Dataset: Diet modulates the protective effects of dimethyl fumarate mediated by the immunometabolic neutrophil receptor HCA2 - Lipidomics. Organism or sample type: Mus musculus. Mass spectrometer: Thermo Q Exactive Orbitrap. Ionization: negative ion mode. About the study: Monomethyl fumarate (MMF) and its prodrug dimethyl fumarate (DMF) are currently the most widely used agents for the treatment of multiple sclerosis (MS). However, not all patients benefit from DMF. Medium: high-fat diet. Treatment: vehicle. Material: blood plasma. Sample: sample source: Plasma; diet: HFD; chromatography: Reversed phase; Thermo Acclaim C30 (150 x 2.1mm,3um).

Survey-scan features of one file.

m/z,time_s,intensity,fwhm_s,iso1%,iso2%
564.939,870,5.1e4,21,-,-
896.638,870,4.8e4,8,-,-
782.835,870,4.4e4,22,-,-
294.180,870,4.3e4,17,-,-
835.630,870,4.2e4,24,-,-
1377.535,870,4.0e4,15,-,-
1138.582,870,4.0e4,26,-,-
429.152,870,3.8e4,77,-,-
409.312,870,3.7e4,24,-,-
996.826,870,3.6e4,12,-,-
592.887,870,3.6e4,16,-,-
698.876,870,3.5e4,12,-,-
598.855,870,3.3e4,24,-,-
565.128,870,3.1e4,74,-,-
766.542,873,7.5e5,13,47,15
984.711,873,7.1e5,13,66,21
814.645,873,5.3e5,13,49,-
783.640,873,5.1e5,15,51,12
979.639,873,4.2e5,20,51,17
768.639,873,3.3e5,15,40,14
1047.627,873,3.1e5,20,51,13
1115.614,873,2.6e5,18,50,15
836.643,873,2.4e5,13,54,-
1052.698,873,2.0e5,12,75,-
1183.602,873,1.9e5,20,58,18
914.659,873,1.9e5,13,-,-
1251.588,873,1.3e5,20,72,-
1188.673,873,9.9e4,10,77,-
1470.906,873,8.8e4,18,85,-
1508.924,873,6.0e4,12,103,-
1006.694,873,5.8e4,12,-,-
1523.540,873,4.8e4,17,-,-
928.591,873,4.7e4,18,46,105
998.577,873,3.3e4,18,-,-
970.614,873,3.1e4,12,-,-
728.563,877,6.6e5,18,44,-
774.418,877,3.6e5,12,-,-
784.446,877,3.2e5,12,-,-
498.786,877,2.5e5,15,-,-
512.801,877,2.3e5,12,-,-
862.600,877,2.0e5,18,52,-
352.854,877,1.8e5,12,-,-
483.798,877,1.8e5,15,-,-
469.782,877,1.8e5,15,-,-
796.551,877,1.3e5,18,51,-
500.786,877,1.3e5,20,-,-
366.870,877,1.2e5,20,-,-
514.801,877,1.1e5,22,-,-
526.817,877,8.6e4,22,-,-
497.814,877,8.2e4,20,-,-
571.851,877,7.5e4,20,-,-
438.100,877,7.4e4,26,-,-
658.396,877,6.5e4,20,-,-
428.071,877,6.2e4,24,-,-
648.367,877,5.6e4,20,-,-
932.526,877,5.5e4,15,-,-
864.538,877,5.0e4,12,-,-
714.459,877,4.4e4,24,-,-
1023.600,877,4.1e4,12,-,-
818.630,880,7.7e5,27,51,14
872.582,880,6.8e5,15,58,15
814.600,880,4.6e5,19,52,-
940.570,880,3.7e5,15,51,18
1008.558,880,2.8e5,12,63,20
1016.730,880,2.4e5,12,60,-
1076.545,880,2.1e5,12,50,-
1144.533,880,1.3e5,15,-,-
970.725,880,1.2e5,12,-,-
1212.520,880,1.1e5,12,52,-
1280.505,880,8.2e4,12,-,-
1030.639,880,7.3e4,15,-,-
1084.716,880,7.3e4,12,-,-
759.613,880,4.1e4,15,-,-
883.591,880,4.0e4,12,-,-
894.662,883,7.7e5,21,55,18
962.650,883,1.3e5,17,-,-
886.619,883,1.1e5,17,43,-
1098.625,883,5.9e4,12,-,-
1166.613,883,4.5e4,12,-,-
1090.582,883,4.5e4,15,-,-
1158.563,883,4.2e4,15,-,-
862.553,883,3.6e4,12,-,-
666.512,885,5.4e5,166,47,-
914.553,885,5.1e5,12,-,-
982.539,885,4.4e5,9,51,-
2010.285,888,5.6e5,12,98,57
1265.599,888,5.1e5,9,54,-
1333.587,888,3.6e5,21,62,-
1075.655,888,3.5e5,19,60,-
1659.238,888,3.1e5,9,89,-
983.620,888,3.0e5,19,-,-
1051.609,888,2.8e5,24,-,-
2147.260,888,2.4e5,16,-,-
2078.271,888,2.3e5,16,154,80
1143.640,888,2.3e5,24,62,-
1078.624,888,1.6e5,22,-,-
654.604,888,1.4e5,9,-,-
985.624,888,1.4e5,31,-,-
1011.645,888,1.3e5,19,-,-
1211.631,888,1.2e5,21,-,-
